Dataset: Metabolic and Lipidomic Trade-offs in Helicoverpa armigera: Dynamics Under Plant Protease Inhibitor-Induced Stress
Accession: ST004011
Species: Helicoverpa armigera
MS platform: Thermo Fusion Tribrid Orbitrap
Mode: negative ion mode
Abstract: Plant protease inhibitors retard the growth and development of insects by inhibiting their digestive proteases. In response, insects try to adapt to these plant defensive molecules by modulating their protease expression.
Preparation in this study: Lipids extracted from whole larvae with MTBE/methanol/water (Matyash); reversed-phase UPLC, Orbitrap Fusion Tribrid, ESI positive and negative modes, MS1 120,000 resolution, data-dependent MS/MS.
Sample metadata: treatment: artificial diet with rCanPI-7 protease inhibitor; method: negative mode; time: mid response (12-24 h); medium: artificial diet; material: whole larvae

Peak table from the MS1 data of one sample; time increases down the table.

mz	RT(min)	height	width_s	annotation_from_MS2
597.329	5.69	1.2e5	18
513.359	5.74	7.0e5	14	C32H49O5-
581.347	5.74	1.1e5	16
391.262	5.83	1.2e6	20
392.317	5.83	4.7e5	20
379.158	5.86	7.2e5	20
293.176	5.86	6.7e5	39	C17H25O4-
452.923	5.86	5.8e5	164
384.936	5.86	4.8e5	164
520.911	5.86	3.7e5	167
635.526	5.86	2.9e5	11
248.961	5.86	2.8e5	165
621.438	5.86	2.5e5	37	C36H61O8-
378.919	5.86	1.6e5	208
446.906	5.86	1.5e5	217
658.391	5.86	1.3e5	21
279.233	5.89	2.0e6	18
316.948	5.89	4.8e5	165
605.443	5.89	2.4e5	46	C36H61O7-
424.156	5.89	1.6e5	20
464.315	5.95	4.7e5	12	C23H47NO6P-
623.344	5.95	2.8e5	12
299.259	6.04	1.3e5	14
466.330	6.10	1.5e5	16
509.331	6.25	2.1e5	16
561.358	6.40	1.6e5	14	C28H53N2O7S-
442.894	6.40	1.2e5	107
499.274	6.45	1.1e6	16	C26H43O7S-
588.898	6.54	2.6e5	169
525.290	6.54	1.2e5	30
510.882	6.54	1.2e5	105
587.374	6.60	5.4e5	14
577.345	6.60	3.4e5	14
701.352	6.63	2.1e5	12
578.869	6.66	1.1e5	66
465.305	6.78	2.6e6	16
533.292	6.78	3.0e5	16
601.280	6.78	1.4e5	16
669.268	6.78	1.0e5	23
589.448	6.87	2.0e5	53
299.259	6.87	1.7e5	23	C18H35O3-
477.344	6.87	1.7e5	12
355.158	6.90	6.2e5	16
491.320	6.90	5.0e5	23
394.333	6.90	2.5e5	12	C24H44NO3-
610.391	6.90	1.8e5	14
701.512	6.90	1.6e5	23	C41H69N2O7-
583.401	6.93	3.0e5	14
255.233	6.93	2.4e5	20
921.491	6.99	2.3e5	52
459.348	7.02	1.7e5	14
293.176	7.14	6.1e5	46	C17H25O4-
381.174	7.14	5.4e5	16
513.290	7.14	1.2e5	12
281.249	7.17	7.5e5	20
662.423	7.20	1.1e5	12
479.320	7.26	2.5e6	14
547.308	7.26	2.9e5	16
615.296	7.26	1.5e5	16
683.283	7.26	1.1e5	14
393.278	7.32	2.8e5	21
1034.676	7.32	2.6e5	14
403.307	7.34	1.5e5	16
491.320	7.40	5.5e5	21
701.512	7.52	2.6e5	14
492.348	7.70	1.3e5	14	C25H51NO6P-
493.337	7.73	1.0e7	27
527.306	7.73	4.1e6	20	C28H47O7S-
561.324	7.73	1.1e6	28
629.311	7.73	5.2e5	28
697.299	7.73	3.1e5	32
765.287	7.73	1.7e5	36
833.274	7.73	1.1e5	37
551.295	7.73	1.1e5	28
597.381	7.76	1.3e5	21
581.385	7.76	1.2e5	16
423.327	7.82	2.7e6	14
923.507	7.91	6.8e5	62	*OCC(O)COP(=O)(O)OCC(O)COP(=O)(O)OCC(O)CO* with * = 2 chains, 36:4 in total, C45H82O15P2 [M-H]-
945.489	7.91	1.1e5	78	C45H80NaO15P2-
977.601	7.94	1.6e5	12
655.423	7.94	1.1e5	12
589.390	7.97	1.4e5	14
840.541	7.97	1.1e5	25
842.557	8.00	1.8e5	23	C45H81NO11P-
589.448	8.09	1.2e5	79
495.351	8.11	2.0e5	21
541.321	8.29	1.3e5	20
677.512	8.32	1.9e5	14
703.528	8.38	3.3e5	50	C41H71N2O7-
588.898	8.44	2.3e5	102
327.291	8.44	1.3e5	23	C20H39O3-
442.894	8.44	1.2e5	104
591.464	8.47	8.4e5	32	C36H63O6-
293.176	8.50	6.0e5	36	C17H25O4-
913.584	8.50	5.9e5	11
383.190	8.50	4.7e5	9
316.948	8.50	3.9e5	102
283.264	8.50	2.2e5	16
248.961	8.50	2.1e5	102
739.538	8.50	1.9e5	13	C42H75O10-
452.923	8.53	4.6e5	97
695.511	8.53	4.3e5	23
384.936	8.53	4.1e5	97
685.482	8.53	3.2e5	16
679.528	8.53	2.6e5	29	C39H71N2O7-
712.501	8.53	1.3e5	7
520.911	8.56	3.3e5	100
961.606	8.62	3.2e6	13
951.578	8.62	1.8e6	11
915.599	8.62	5.0e5	13
705.543	8.62	4.9e5	30
978.595	8.62	3.4e5	11
479.225	8.62	2.0e5	16
1029.593	8.62	1.6e5	13	C58H84F3O12-
443.248	8.68	1.4e6	18
489.254	8.68	6.1e5	18
633.486	8.68	1.7e5	16	C37H65N2O6-
696.515	8.71	1.8e5	23
855.504	8.74	2.2e5	20	PI 36:5, C45H77O13P [M-H]-
842.556	8.77	1.9e5	20	C45H81NO11P-
659.501	8.77	1.5e5	18
844.572	8.77	1.4e5	22
555.337	8.83	2.7e6	20	C30H51O7S-
623.417	8.83	1.5e5	16
510.882	8.83	1.1e5	104
656.886	8.86	1.3e5	99
683.501	8.86	1.1e5	16	C41H67N2O6-
639.412	8.92	4.5e5	16
593.407	8.92	3.7e5	14
629.383	8.92	1.6e5	14
707.400	8.92	9.6e4	14
685.517	8.98	2.0e6	14	C41H69N2O6-
753.504	8.98	2.9e5	14
821.492	8.98	1.8e5	16
889.479	8.98	1.1e5	16
567.464	9.04	5.9e5	43	C34H63O6-
593.479	9.07	1.3e6	29	C36H65O6-
661.467	9.07	1.4e5	32	C37H66NaO8-
637.433	9.16	1.4e6	13
627.404	9.16	3.1e5	13
705.420	9.16	1.1e5	13
621.438	9.19	3.0e5	16
611.409	9.19	1.3e5	16
723.543	9.19	1.2e5	14
734.477	9.22	4.2e5	14	PE 36:6, C41H70NO8P [M-H]-
617.421	9.22	1.0e5	13
822.530	9.28	4.1e5	14
756.519	9.28	1.7e5	18	C41H76NO9P [M-H]-
831.504	9.34	4.2e5	18	PI 34:3, C43H77O13P [M-H]-
671.512	9.34	1.6e5	18
881.519	9.34	9.9e4	18	PI 38:6, C47H79O13P [M-H]-
629.468	9.37	9.8e4	14	C34H67N2O6P [M-H]-
857.519	9.40	7.0e5	23	PI 36:4, C45H79O13P [M-H]-
697.527	9.40	4.8e5	23
844.572	9.40	1.7e5	18
687.498	9.40	1.4e5	23
575.469	9.49	2.7e6	23	C36H63O5-
643.456	9.49	2.4e5	20	C37H64NaO7-
711.444	9.49	1.0e5	22
717.520	9.52	4.4e5	14	C38H74N2O8P-
597.380	9.52	4.2e5	13	C36H53O7-
684.462	9.52	1.5e5	14	PE 32:3, C37H68NO8P [M-H]-
740.524	9.55	1.0e5	18	C41H76NO8P [M-H]-
743.488	9.58	4.3e5	14	PG 34:3, C40H73O10P [M-H]-
769.503	9.61	3.9e5	16	PG 36:4, C42H75O10P [M-H]-
549.453	9.61	2.3e5	25	C34H61O5-
782.499	9.61	2.3e5	20	PS 36:4, C42H74NO10P [M-H]-
772.514	9.61	1.3e5	16
661.517	9.67	9.2e5	15
355.322	9.67	3.8e5	20	C22H43O3-
729.505	9.67	1.3e5	13
687.533	9.70	1.7e6	13
710.477	9.70	2.6e5	13
755.520	9.70	2.4e5	11
760.493	9.70	1.9e5	13	PE 38:7, C43H72NO8P [M-H]-
595.495	9.70	1.8e5	43	C36H67O6-
823.508	9.70	1.4e5	11
583.368	9.73	1.5e6	9	C32H55O7S-
589.448	9.73	1.2e5	9
798.530	9.76	4.4e5	13
848.546	9.76	2.3e5	13	PC 38:7, C46H78NO8P [M+HCOO]-
940.456	9.79	2.4e5	9
1008.443	9.79	1.1e5	9
736.494	9.82	9.7e6	13
804.481	9.82	1.1e6	9
631.483	9.82	6.9e5	15	C34H68N2O6P-
872.468	9.82	4.7e5	9
573.453	9.91	1.5e6	21	C36H61O5-
833.519	9.91	8.4e5	25	PI 34:2, C43H79O13P [M-H]-
814.518	9.91	1.3e5	21
824.547	9.94	9.5e6	19	PC 36:5, C44H78NO8P [M+HCOO]-
719.536	10.02	1.7e6	17
892.533	10.02	1.1e6	21	C46H80NNaO12P-
960.521	10.02	3.1e5	21
787.523	10.02	1.8e5	17	C39H77N2NaO10P-
709.483	10.02	1.0e5	19	C40H70O8P-
1028.508	10.05	1.7e5	21
698.478	10.05	1.6e5	19	PE 33:3, C38H70NO8P [M-H]-
673.494	10.05	1.5e5	16
883.535	10.08	1.7e5	18	PI 38:5, C47H81O13P [M-H]-
551.469	10.11	1.3e6	23	C34H63O5-
619.458	10.11	1.8e5	36
745.504	10.14	1.8e6	16
686.478	10.14	3.8e5	16
663.533	10.14	2.2e5	25	C39H71N2O6-
813.492	10.14	2.1e5	16	C41H75NaO12P-
577.485	10.17	4.7e6	18	C36H65O5-
859.535	10.17	1.6e6	14
761.546	10.17	5.3e5	14	C39H77N2O7P [M+HCOO]-
645.472	10.17	3.4e5	16	C37H66NaO7-
689.549	10.17	2.5e5	16
821.544	10.17	1.8e5	13
927.523	10.17	1.5e5	14	C46H81NaO15P-
731.536	10.17	1.3e5	17	SM 33:2;O2, C38H75N2O6P [M+HCOO]-
713.460	10.17	1.1e5	16
771.520	10.20	3.0e5	16
758.544	10.20	2.8e5	13	C41H76NO11-
812.546	10.20	2.4e5	14
369.338	10.20	2.2e5	20	C23H45O3-
784.515	10.23	4.5e5	14	PS 36:3, C42H76NO10P [M-H]-
786.531	10.23	2.2e5	16	PC 33:3, C41H76NO8P [M+HCOO]-
565.391	10.26	3.6e5	9
774.531	10.29	1.7e6	11	PC 32:2, C40H76NO8P [M+HCOO]-
842.518	10.29	2.5e5	9	C42H78NNaO12P-
847.536	10.29	1.3e5	11	PI 35:2, C44H81O13P [M-H]-
910.505	10.29	1.1e5	9
645.499	10.32	2.5e5	14
868.534	10.32	1.7e5	9
721.553	10.32	1.3e5	11	SM 32:0;O2, C37H77N2O6P [M+HCOO]-
848.469	10.32	1.1e5	9
570.475	10.32	1.0e5	9
942.472	10.32	1.0e5	9
806.498	10.35	1.6e6	11
657.500	10.35	6.3e5	11
780.481	10.35	5.8e5	9	C40H72NNaO10P-
874.485	10.35	2.6e5	11
762.510	10.35	2.1e5	9	PE 38:6, C43H74NO8P [M-H]-
613.462	10.35	1.3e5	20	C36H66ClO5-
738.513	10.41	2.6e7	18	C41H74NO8P [M-H]-
712.495	10.41	8.5e6	18	PE 34:3, C39H72NO8P [M-H]-
675.511	10.41	1.4e5	18
739.473	10.41	1.0e5	16
835.533	10.50	1.2e5	27	PI 34:1, C43H81O13P [M-H]-
766.541	10.50	9.7e4	16
826.568	10.55	5.3e7	21
800.548	10.55	2.8e6	23	PC 34:3, C42H78NO8P [M+HCOO]-
745.552	10.55	1.8e6	16	SM 34:2;O2, C39H77N2O6P [M+HCOO]-
575.470	10.55	1.1e6	18
549.454	10.55	6.1e5	25	C34H61O5-
816.537	10.55	3.2e5	28
700.495	10.55	2.7e5	18	PE 33:2, C38H72NO8P [M-H]-
763.563	10.55	2.6e5	16
733.555	10.55	2.5e5	18
827.518	10.55	2.0e5	21
621.476	10.55	1.9e5	18
611.401	10.55	1.4e5	28
595.460	10.55	9.9e4	25
206.642	10.55	9.6e4	23
826.511	10.58	1.4e5	19
775.564	10.58	1.1e5	23
826.549	10.61	1.5e6	19
894.551	10.67	2.0e6	27
861.552	10.67	1.8e6	21	PI 36:2, C45H83O13P [M-H]-
553.486	10.67	2.4e5	21	C34H65O5-
383.354	10.70	4.5e5	20	C24H47O3-
747.520	10.70	4.1e5	18	PG 34:1, C40H77O10P [M-H]-
659.516	10.76	4.0e6	14
788.548	10.76	8.3e5	16	PC 33:2, C41H78NO8P [M+HCOO]-
823.567	10.76	1.2e5	14
554.481	10.79	1.3e6	13	C33H64NO5-
726.510	10.79	4.9e5	13
962.538	10.79	2.8e5	16
688.495	10.79	2.5e5	13
852.578	10.79	1.2e5	14
596.492	10.82	1.2e6	9
579.502	10.82	7.6e5	23	C36H67O5-
814.564	10.82	5.8e5	16	PC 35:3, C43H80NO8P [M+HCOO]-
744.566	10.82	2.0e5	9
544.452	10.82	1.3e5	11
566.481	10.82	1.2e5	11
584.492	10.82	1.2e5	9	C34H66NO6-
727.503	10.82	1.2e5	11
586.463	10.82	1.1e5	9
929.541	10.82	9.8e4	18	C46H83NaO15P-
722.514	10.85	4.0e5	14
773.536	10.85	3.0e5	14	PG 36:2, C42H79O10P [M-H]-
850.485	10.88	2.6e5	9
701.527	10.88	1.7e5	14
714.513	10.91	4.1e7	12
782.498	10.91	2.4e6	11
786.532	10.91	6.7e5	18	PS 36:2, C42H78NO10P [M-H]-
785.574	10.91	1.7e5	9
715.474	10.91	1.1e5	11
631.337	10.94	8.0e5	14
786.576	10.94	4.0e5	12
714.550	10.94	1.6e5	16
740.529	10.97	4.5e7	14	C41H76NO8P [M-H]-
747.566	10.97	5.9e6	16
585.331	10.97	1.9e6	14
808.513	11.00	1.8e6	11
740.500	11.00	4.3e5	11
740.491	11.00	3.0e5	12
815.555	11.00	2.7e5	11
556.497	11.00	2.3e5	11	C33H66NO5-
876.501	11.00	1.4e5	11
741.488	11.00	1.3e5	12
776.548	11.03	1.0e6	12
764.527	11.03	2.3e5	12	PE 38:5, C43H76NO8P [M-H]-
661.533	11.03	1.9e5	11
777.579	11.03	1.8e5	12
789.580	11.06	8.3e5	14
759.569	11.06	1.7e5	16	SM 35:2;O2, C40H79N2O6P [M+HCOO]-
802.567	11.09	2.7e7	19
870.550	11.09	1.1e6	27
792.537	11.09	1.8e5	23
803.520	11.09	1.0e5	16
557.460	11.12	9.8e4	18	C36H61O4-
610.508	11.15	1.0e5	16	C36H68NO6-
580.497	11.18	8.9e5	16
598.508	11.18	3.3e5	16	C35H68NO6-
863.568	11.18	2.4e5	23	PI 36:1, C45H85O13P [M-H]-
802.603	11.18	1.1e5	21
828.582	11.21	3.9e7	21
685.532	11.21	3.6e5	18
568.497	11.21	2.5e5	16	C34H66NO5-
766.542	11.21	2.4e5	18
673.532	11.21	1.9e5	19
802.612	11.21	1.7e5	16
829.533	11.21	1.5e5	21
828.548	11.24	4.7e5	21
828.537	11.24	3.0e5	21
703.542	11.24	1.9e5	18
819.556	11.24	1.5e5	25
828.562	11.27	8.3e5	16
749.584	11.27	2.1e5	16	SM 34:0;O2, C39H81N2O6P [M+HCOO]-
728.527	11.30	1.3e6	14	PE 35:2, C40H76NO8P [M-H]-
896.566	11.33	2.0e6	25
827.573	11.33	3.8e5	20
818.553	11.33	2.8e5	25
788.593	11.33	2.2e5	14
698.516	11.33	2.0e5	14	C39H74NO7P [M-H]-
854.594	11.38	6.4e5	18	PC 38:4, C46H84NO8P [M+HCOO]-
964.554	11.38	2.3e5	16
938.538	11.38	1.2e5	28
570.513	11.38	1.1e5	14
790.564	11.41	3.7e5	14
748.531	11.41	2.1e5	13
716.527	11.44	9.6e6	13
784.514	11.44	7.4e5	13
600.523	11.44	2.3e5	13	C35H70NO6-
754.541	11.44	1.5e5	20	PE 37:3, C42H78NO8P [M-H]-
791.595	11.47	1.1e6	18
761.584	11.47	6.1e5	21
582.513	11.50	4.5e6	13	C35H68NO5-
724.532	11.50	3.4e6	16	C41H76NO7P [M-H]-
792.519	11.50	2.4e5	14
612.523	11.50	1.8e5	18	C36H70NO6-
783.560	11.50	1.6e5	13
788.548	11.50	1.1e5	27
755.532	11.50	1.0e5	14
687.548	11.53	2.3e6	18
624.523	11.53	1.1e6	18	C37H70NO6-
750.545	11.53	6.2e5	16	C43H77NO7P-
772.599	11.53	3.2e5	14	C43H82NO10-
1183.724	11.53	2.0e5	23
594.513	11.53	1.4e5	16
773.584	11.56	4.2e6	18
841.571	11.56	2.9e5	18	C43H83N2NaO10P-
790.607	11.56	1.1e5	16
742.545	11.59	3.2e7	16
803.592	11.59	2.3e5	16
810.529	11.62	2.2e6	14
768.557	11.62	1.4e6	16	PE 38:3, C43H80NO8P [M-H]-
742.528	11.62	9.0e5	14
742.516	11.62	5.8e5	11
742.507	11.62	2.6e5	16
743.503	11.62	1.1e5	16
572.484	11.65	4.5e5	9
559.475	11.65	2.8e5	12	C36H63O4-
614.494	11.65	1.9e5	9
816.578	11.68	2.0e6	16	PC 35:2, C43H82NO8P [M+HCOO]-
814.607	11.68	3.6e5	14
878.517	11.68	2.7e5	16
794.534	11.68	2.0e5	12
599.502	11.68	1.8e5	9
712.531	11.68	1.2e5	14	C40H76NO7P [M-H]-
584.528	11.71	8.4e5	11
574.499	11.71	2.1e5	7
667.463	11.71	1.9e5	7
884.566	11.71	1.3e5	18	C45H84NNaO12P-
793.611	11.74	2.5e5	14
689.563	11.74	2.1e5	11
842.594	11.74	1.4e5	18	PC 37:3, C45H84NO8P [M+HCOO]-
614.538	11.74	1.2e5	12
730.542	11.77	4.0e5	14	PE 35:1, C40H78NO8P [M-H]-
581.528	11.77	2.0e5	14
804.580	11.80	1.6e7	16
872.565	11.80	1.1e6	14
778.561	11.80	4.8e5	14
940.553	11.80	1.7e5	14
